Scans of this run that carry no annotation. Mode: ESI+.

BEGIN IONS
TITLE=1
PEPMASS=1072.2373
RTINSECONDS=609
433.0444 60
433.0821 122
434.0727 59
467.1054 309
468.1036 119
469.1003 60
507.0937 349
508.0943 159
509.0806 78
509.1036 83
541.1187 999
542.1160 477
543.1155 359
544.1188 143
545.0822 63
581.1091 182
582.1096 78
615.1436 298
616.1375 99
617.1368 127
1003.2408 385
1004.0676 52
1004.2440 538
1005.1178 56
1005.2416 357
1006.2469 227
1007.2442 260
1008.2393 51
END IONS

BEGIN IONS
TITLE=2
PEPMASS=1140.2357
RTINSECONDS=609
158.9681 81
216.9158 47
226.9525 178
294.9407 47
311.9250 66
430.9133 76
434.0572 49
467.1255 49
471.0918 46
508.0894 58
541.1163 210
542.1311 118
543.1180 54
581.1229 59
596.8857 47
616.1292 47
617.1596 46
1003.0278 64
1003.2511 947
1004.0399 45
1004.2487 869
1005.1376 175
1005.2516 999
1006.2521 693
1007.1273 91
1007.2292 213
1008.2552 103
1009.2438 53
END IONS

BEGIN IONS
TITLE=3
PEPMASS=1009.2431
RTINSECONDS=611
158.9638 30
200.9470 24
216.9258 23
226.9559 167
231.1052 20
270.9546 30
336.9250 23
352.9103 22
362.9315 60
420.8751 29
430.9113 49
434.8878 20
634.8867 21
1004.2557 147
1004.6492 21
1005.0095 30
1005.0978 94
1005.2474 843
1005.8822 27
1005.9616 36
1006.2495 999
1007.0118 21
1007.0804 36
1007.2454 564
1009.2441 108
END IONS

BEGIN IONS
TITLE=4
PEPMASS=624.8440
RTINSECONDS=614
158.9692 162
200.9408 40
216.9224 109
218.9205 66
226.9561 237
227.9545 37
254.9342 29
286.8867 28
290.9303 34
291.9467 38
311.9432 33
340.3598 32
350.9583 31
351.9606 41
393.9644 56
411.9733 30
415.9750 50
435.9460 31
455.9978 38
475.9985 48
477.9864 110
520.0129 37
539.9974 145
540.9998 59
558.0239 62
621.8616 47
622.0276 999
623.0323 331
END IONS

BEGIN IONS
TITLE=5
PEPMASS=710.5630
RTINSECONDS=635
135.0054 72
160.9773 50
176.0296 50
200.9407 78
216.9280 102
226.9525 143
642.4548 140
642.5776 999
643.4113 78
643.4883 91
643.5595 456
644.5876 100
END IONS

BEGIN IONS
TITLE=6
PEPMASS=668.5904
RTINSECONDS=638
134.9896 40
158.9473 72
158.9660 160
162.9930 35
186.8777 36
200.9574 33
226.9552 280
311.2961 47
650.5921 38
668.5870 999
END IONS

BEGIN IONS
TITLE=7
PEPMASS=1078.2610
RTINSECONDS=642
158.9641 117
226.9547 260
227.0250 30
228.9599 33
243.9452 54
294.8653 30
294.9370 42
299.0680 31
300.0530 32
355.0627 93
356.0659 81
356.1480 29
357.0631 50
359.0361 44
360.0334 51
361.0280 34
362.9293 76
371.0974 67
372.1065 66
373.0749 67
429.1061 36
430.9156 33
431.0992 33
464.8785 47
464.9178 42
466.9407 33
596.1529 31
1078.2666 999
END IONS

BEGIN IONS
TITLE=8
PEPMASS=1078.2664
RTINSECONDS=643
167.0573 16
216.9281 12
223.0662 11
226.9555 69
286.0079 13
294.9358 18
299.0620 37
300.0610 20
303.0087 10
355.0249 11
355.0719 92
356.0677 38
357.0630 34
358.0669 19
359.0262 29
360.0368 27
361.0241 11
362.9198 12
371.0883 35
373.0891 28
374.0898 14
429.0808 17
430.0876 29
431.0851 22
446.0986 15
448.0924 15
449.1149 14
1078.2657 999
END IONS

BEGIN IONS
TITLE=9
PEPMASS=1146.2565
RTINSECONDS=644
211.0213 78
226.9492 144
467.1013 235
468.1066 124
469.1013 92
507.0899 140
509.0705 95
541.1166 999
542.1169 591
543.1188 383
544.1162 191
581.1062 375
582.1071 142
583.1125 134
615.1371 382
616.1356 236
617.1310 227
655.1285 255
656.1304 94
689.1611 87
1077.1652 85
1077.2657 308
1078.1881 155
1078.2704 377
1079.1895 196
1079.2576 528
1080.2617 216
1081.2751 224
END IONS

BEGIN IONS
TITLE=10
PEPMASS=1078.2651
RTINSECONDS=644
158.9680 13
223.0587 16
226.9544 29
297.0958 12
299.0680 20
300.0558 11
301.0394 9
355.0673 56
356.0694 17
357.0699 34
358.0613 9
359.0265 17
360.0313 19
361.0093 9
371.0774 11
372.1089 16
373.0966 24
374.0839 10
375.0855 9
429.0873 16
430.0920 20
430.9204 13
431.0754 10
433.0943 8
445.1151 11
448.1103 9
1076.7535 8
1078.2659 999
END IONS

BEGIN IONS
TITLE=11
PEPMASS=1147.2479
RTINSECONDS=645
158.9623 88
226.9469 101
467.1033 324
468.0759 132
468.0997 177
469.1023 106
507.0953 194
541.1180 999
542.1188 768
543.1147 396
544.1243 137
545.1239 97
581.1075 414
582.1169 171
583.1063 132
615.1379 280
616.1207 182
617.1397 154
618.1405 83
655.1224 185
656.1331 101
690.1591 94
1077.2621 429
1078.2659 592
1079.2537 460
1080.2012 157
1080.2625 233
1081.2528 208
END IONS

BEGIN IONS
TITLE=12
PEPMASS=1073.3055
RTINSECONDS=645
167.0610 95
223.0644 141
225.0456 95
226.9513 303
239.0957 88
285.0079 102
297.0830 112
299.0391 145
299.0659 162
300.0629 175
301.0609 85
355.0165 85
355.0665 999
356.0663 283
357.0675 284
359.0269 326
360.0354 80
371.0978 391
372.1035 164
373.0902 236
374.0877 113
429.0320 68
429.0887 187
430.0800 195
430.9172 102
431.0865 75
445.1290 155
503.1157 70
END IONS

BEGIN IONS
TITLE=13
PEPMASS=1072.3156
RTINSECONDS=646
167.0579 170
223.0603 280
225.0423 115
226.9516 551
227.0382 117
239.0950 149
294.9293 145
297.0592 110
297.0871 115
299.0561 500
300.0644 125
301.0546 159
355.0692 953
356.0737 419
357.0644 360
359.0238 491
360.0283 361
361.0258 187
371.1007 999
372.1001 212
373.0828 311
415.0136 115
429.0923 562
430.0897 310
430.9153 132
445.1198 364
446.1022 107
446.1275 150
END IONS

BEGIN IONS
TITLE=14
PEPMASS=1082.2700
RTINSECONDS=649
158.9592 46
226.9550 266
294.9221 39
362.9280 47
430.8991 56
472.9033 45
523.4625 26
608.8666 32
676.8862 32
879.7435 40
1077.1094 29
1077.2256 115
1077.3604 29
1077.9264 29
1078.0890 43
1078.2689 508
1078.9946 69
1079.0935 122
1079.2568 999
1079.8000 30
1080.0187 36
1080.0817 39
1080.2687 933
1082.2784 180
END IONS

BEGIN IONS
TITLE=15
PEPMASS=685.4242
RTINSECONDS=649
175.0303 479
200.9537 508
216.9061 404
216.9263 583
226.9562 571
365.2602 416
595.2328 404
616.5567 999
617.5640 393
683.4063 427
END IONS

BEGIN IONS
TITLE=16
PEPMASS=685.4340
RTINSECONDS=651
158.9727 61
226.9518 160
346.9107 55
619.5341 67
685.4282 999
END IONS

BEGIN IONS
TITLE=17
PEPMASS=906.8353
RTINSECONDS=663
158.9712 130
226.9510 999
294.9344 174
298.0302 64
362.8551 67
362.9246 469
363.9284 67
430.8987 195
498.8890 94
670.6177 56
839.6946 68
903.6401 61
END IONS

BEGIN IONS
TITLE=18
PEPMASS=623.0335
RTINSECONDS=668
213.0174 225
216.9245 252
226.9512 349
309.9370 225
393.9146 164
393.9523 340
413.9841 398
414.9840 166
415.9656 721
455.9925 298
475.9796 222
476.0102 188
477.9734 635
539.9296 225
539.9979 853
558.0249 222
601.8354 176
621.4049 186
623.0335 999
END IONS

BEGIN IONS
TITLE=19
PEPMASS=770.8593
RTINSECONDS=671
158.9323 34
158.9668 148
160.9185 39
195.0168 45
226.9524 999
227.9479 46
294.9366 177
362.9247 174
364.9718 36
430.9122 86
597.4959 33
END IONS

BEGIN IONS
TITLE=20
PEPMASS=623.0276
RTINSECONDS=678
125.9826 115
149.0211 219
158.9604 156
212.9173 190
213.0182 143
226.9606 122
239.0219 109
247.9406 125
255.0629 109
287.9538 138
340.3669 164
351.9579 110
354.9030 115
393.9518 177
393.9803 187
400.9719 120
413.9699 193
433.9789 120
457.9918 130
476.0069 187
477.9764 341
520.0137 123
539.9421 196
540.0091 999
558.0313 125
623.0256 716
END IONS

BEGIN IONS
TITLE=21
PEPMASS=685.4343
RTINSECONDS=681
169.0360 55
175.0441 56
226.9593 72
343.2282 70
685.4355 999
END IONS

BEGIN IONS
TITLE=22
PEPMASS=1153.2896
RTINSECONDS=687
158.9684 97
224.0673 34
226.9578 223
294.9350 89
298.9784 38
299.0644 77
302.0525 42
355.0742 44
355.9922 48
357.0106 38
357.0687 80
360.0085 38
362.9320 36
371.0954 57
372.0984 36
373.0832 56
374.1100 34
429.0930 31
432.8448 31
446.1137 33
1151.1414 105
1151.2832 999
1153.2903 767
END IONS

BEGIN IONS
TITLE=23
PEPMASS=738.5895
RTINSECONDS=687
158.9713 84
162.0615 49
200.9596 66
226.9530 106
263.0066 38
362.9325 50
602.9963 42
670.6144 999
671.5012 127
671.6199 520
672.5632 82
672.6210 90
END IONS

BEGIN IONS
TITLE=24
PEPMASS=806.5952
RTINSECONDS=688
146.9691 53
216.9237 48
226.9557 168
270.9784 102
551.5330 54
670.6077 999
671.6083 432
672.6095 84
END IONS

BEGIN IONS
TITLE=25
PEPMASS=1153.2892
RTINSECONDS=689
158.9637 33
167.0660 28
226.9503 173
243.9288 20
285.0128 25
294.9329 40
297.0764 19
300.0583 29
301.0587 26
355.0696 76
356.0761 65
357.0603 76
359.0295 68
360.9853 21
361.0179 26
371.1007 70
373.0833 54
429.0884 40
430.0900 19
430.9160 40
431.0738 27
445.1266 27
447.1215 23
542.9305 27
879.6896 20
1150.9390 24
1151.2875 929
1153.2869 999
END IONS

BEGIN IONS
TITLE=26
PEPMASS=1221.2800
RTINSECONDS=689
226.9472 106
285.0278 113
467.0998 259
468.1002 96
469.0915 101
541.0574 220
541.1144 999
542.1230 400
543.1143 279
544.1221 83
581.1076 107
615.1489 318
616.1358 172
617.1256 113
655.1307 374
656.0786 80
656.1323 98
657.1133 94
657.1447 101
658.1355 57
689.1617 92
729.1488 101
1151.2836 238
1152.2937 398
1153.2843 266
1154.3033 215
1155.2335 95
1174.2737 72
END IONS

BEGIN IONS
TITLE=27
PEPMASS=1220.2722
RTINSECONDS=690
158.9676 86
211.0224 89
285.0359 145
467.0856 252
468.1053 112
469.1040 75
541.0253 75
541.1173 999
542.1262 422
543.1194 383
581.1153 113
615.1326 262
616.1365 174
617.1378 187
655.1299 295
656.1280 206
657.1221 169
689.1093 69
729.1529 75
1151.2087 120
1151.2802 283
1152.2864 298
1153.2769 410
1154.2894 191
1155.2065 74
1155.2994 133
1156.2838 70
1175.2543 70
END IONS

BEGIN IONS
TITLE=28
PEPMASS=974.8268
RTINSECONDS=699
158.9669 72
226.9533 999
294.9313 115
298.0220 145
362.8537 95
362.9297 416
363.9343 102
430.9141 423
434.0009 70
498.9048 261
566.8789 100
903.6777 53
903.7324 59
904.7319 129
905.7543 186
906.7180 68
906.7780 83
907.7781 70
END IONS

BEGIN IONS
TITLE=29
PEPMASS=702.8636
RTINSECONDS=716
158.0202 17
158.9686 412
159.9626 16
160.0091 19
162.0588 18
176.9855 26
226.8900 34
226.9516 999
227.9515 33
228.9634 32
239.0817 23
294.9329 49
362.9293 106
430.9075 21
472.9317 19
495.2999 23
END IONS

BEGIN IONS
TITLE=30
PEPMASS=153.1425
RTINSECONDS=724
96.0646 56
104.0604 76
111.0979 53
112.0782 56
125.1118 122
144.0864 57
153.1406 999
END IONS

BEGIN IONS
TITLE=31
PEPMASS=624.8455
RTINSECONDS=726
158.9671 112
200.9520 73
216.9250 162
218.9182 28
226.9027 29
226.9542 190
284.2902 28
295.0263 24
329.9600 28
331.9561 57
351.9210 31
351.9582 39
393.9562 24
411.9566 25
413.9825 71
415.9747 34
416.9687 27
418.9736 24
455.9979 45
477.9612 36
477.9955 107
539.9598 46
540.0036 162
540.9896 24
558.0184 46
621.7975 25
622.0284 999
623.0282 215
END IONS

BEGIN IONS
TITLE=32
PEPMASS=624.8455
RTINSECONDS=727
135.0033 31
146.0061 35
147.0142 29
158.9660 119
200.9609 154
216.9254 237
217.9374 31
218.9198 87
226.9543 222
284.2934 34
291.9455 44
331.9554 37
351.9502 36
353.9585 29
393.9502 31
415.9776 40
455.9129 31
475.9298 29
475.9866 95
477.9953 60
539.9210 35
540.0121 214
558.0017 65
558.0515 52
606.6148 35
621.8689 50
622.0279 999
623.0244 197
END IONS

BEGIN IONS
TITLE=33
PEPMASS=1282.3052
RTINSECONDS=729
101.0773 54
158.9697 99
200.9550 40
226.9521 421
240.0922 49
243.9539 66
294.9398 83
299.0697 70
355.0740 58
360.8343 40
362.9196 104
379.9060 50
420.8693 47
430.9189 74
431.9046 40
447.8918 115
464.8690 45
503.0891 48
566.8599 48
583.8738 46
634.8560 51
641.8300 44
651.8797 57
804.8336 45
835.7125 40
851.4810 40
872.8022 75
1282.3162 999
END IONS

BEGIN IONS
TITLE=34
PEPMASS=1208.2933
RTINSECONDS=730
158.9663 97
167.0609 29
216.9215 29
218.9064 27
226.9092 29
226.9538 338
227.0492 26
227.9573 41
241.1006 30
243.9429 43
270.9746 34
294.9277 54
299.0793 45
300.9858 25
355.0625 39
362.9000 82
430.9121 76
472.8995 30
498.8909 75
592.8012 26
600.8672 30
666.8341 26
770.7953 37
770.8410 49
804.8252 44
923.7122 34
1110.7644 29
1208.2986 999
END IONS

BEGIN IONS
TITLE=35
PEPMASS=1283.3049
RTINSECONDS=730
101.0777 73
158.9683 82
226.9521 292
227.9580 30
299.0607 25
336.9171 31
352.8887 27
362.9334 67
430.0951 41
430.8658 40
430.8962 48
447.8483 37
447.8837 25
464.8891 25
498.9001 37
532.8934 27
540.8088 28
608.8741 28
641.8406 33
702.8738 50
736.8428 40
770.8742 35
872.8481 29
937.7642 25
1281.0082 28
1281.0962 58
1281.3148 935
1283.3129 999
END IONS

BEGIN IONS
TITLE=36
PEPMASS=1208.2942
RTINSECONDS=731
158.9698 40
226.9538 220
241.0888 15
270.9681 14
294.9301 28
362.9204 65
414.9246 14
430.9095 113
498.8984 79
530.8395 35
566.8653 27
566.9019 24
598.8388 25
608.8656 19
634.8770 26
645.7562 14
702.8987 26
734.8194 17
770.8239 31
788.8360 15
804.8336 14
838.8433 28
906.8690 22
951.3907 15
1003.6549 16
1071.7794 18
1072.8179 18
1208.2980 999
END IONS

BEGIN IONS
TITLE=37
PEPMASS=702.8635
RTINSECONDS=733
158.9684 113
226.9529 999
227.9588 31
294.9416 87
362.9277 259
363.9279 19
430.9147 187
431.9216 12
498.9012 25
566.8754 15
END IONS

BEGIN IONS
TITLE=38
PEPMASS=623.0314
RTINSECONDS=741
204.9754 91
245.9401 42
246.9177 60
269.9350 75
287.9444 48
289.9364 108
290.9218 44
291.9409 67
311.9435 45
329.9571 46
331.9576 148
333.9499 53
351.9597 132
373.9617 88
393.9680 234
413.9732 132
414.9800 55
415.9712 188
455.9887 281
457.9922 86
475.9988 168
477.9925 369
478.9847 69
540.0094 999
541.0065 107
557.9424 48
558.0150 341
623.0289 893
END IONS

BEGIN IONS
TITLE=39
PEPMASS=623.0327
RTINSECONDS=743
125.9971 45
204.9668 57
287.9562 43
289.9507 66
290.9283 57
291.9383 50
311.9443 48
329.9538 69
331.9509 144
349.9622 50
351.9587 79
353.9590 82
373.9643 49
393.9729 232
395.9645 56
411.9850 43
413.9788 149
415.9729 195
455.9849 175
475.9925 181
477.0013 50
477.9896 372
478.9750 47
540.0048 999
541.0067 178
558.0155 368
559.0248 49
623.0323 951
END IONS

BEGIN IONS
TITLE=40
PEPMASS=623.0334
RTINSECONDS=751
245.9411 36
247.9371 49
274.9324 35
289.9439 65
290.9274 45
291.9398 55
309.9510 38
311.9464 47
329.9556 37
331.9529 113
349.9655 36
351.9587 99
352.9419 41
353.9578 59
373.9622 51
393.9714 195
411.9822 35
413.9776 129
415.9704 155
455.9884 161
457.9862 42
475.9933 201
477.9896 369
478.9878 56
540.0051 999
541.0073 133
558.0156 296
623.0316 837
END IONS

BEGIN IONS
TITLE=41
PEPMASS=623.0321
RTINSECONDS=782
125.9960 42
204.9765 39
269.9396 67
287.9507 52
289.9442 88
290.9286 51
291.9413 46
311.9457 41
331.9536 139
333.9503 50
351.9612 113
353.9497 51
373.9675 48
393.9708 247
395.9669 48
411.9789 39
413.9776 160
415.9730 143
455.9868 211
457.9886 71
475.9941 267
477.9883 408
478.9749 50
540.0065 999
541.0119 115
558.0167 351
559.0223 42
623.0336 836
END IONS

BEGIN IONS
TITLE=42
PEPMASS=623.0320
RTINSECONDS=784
247.9357 36
269.9387 57
274.9317 37
287.9495 45
289.9438 85
290.9275 52
291.9399 64
329.9590 55
331.9550 126
333.9526 37
349.9617 47
351.9573 97
353.9560 57
373.9607 50
393.9706 228
395.9617 46
413.9755 163
415.9713 152
455.9868 196
457.9832 68
475.9933 242
477.9902 424
478.9854 38
540.0056 999
541.0085 130
558.0181 371
559.0162 40
623.0320 964
END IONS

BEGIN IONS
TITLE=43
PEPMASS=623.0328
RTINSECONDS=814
125.9974 41
269.9361 39
287.9483 46
289.9453 78
290.9302 45
291.9393 53
292.9282 37
309.9532 40
329.9606 40
331.9547 120
349.9652 41
351.9592 86
353.9563 49
393.9686 273
395.9676 43
411.9817 39
413.9737 174
415.9722 142
455.9868 208
457.9816 71
475.9933 235
477.9901 405
478.9840 59
540.0042 999
541.0059 126
558.0170 361
559.0182 42
623.0303 926
END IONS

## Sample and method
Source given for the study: animalia
Mass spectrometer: maXis
Preparation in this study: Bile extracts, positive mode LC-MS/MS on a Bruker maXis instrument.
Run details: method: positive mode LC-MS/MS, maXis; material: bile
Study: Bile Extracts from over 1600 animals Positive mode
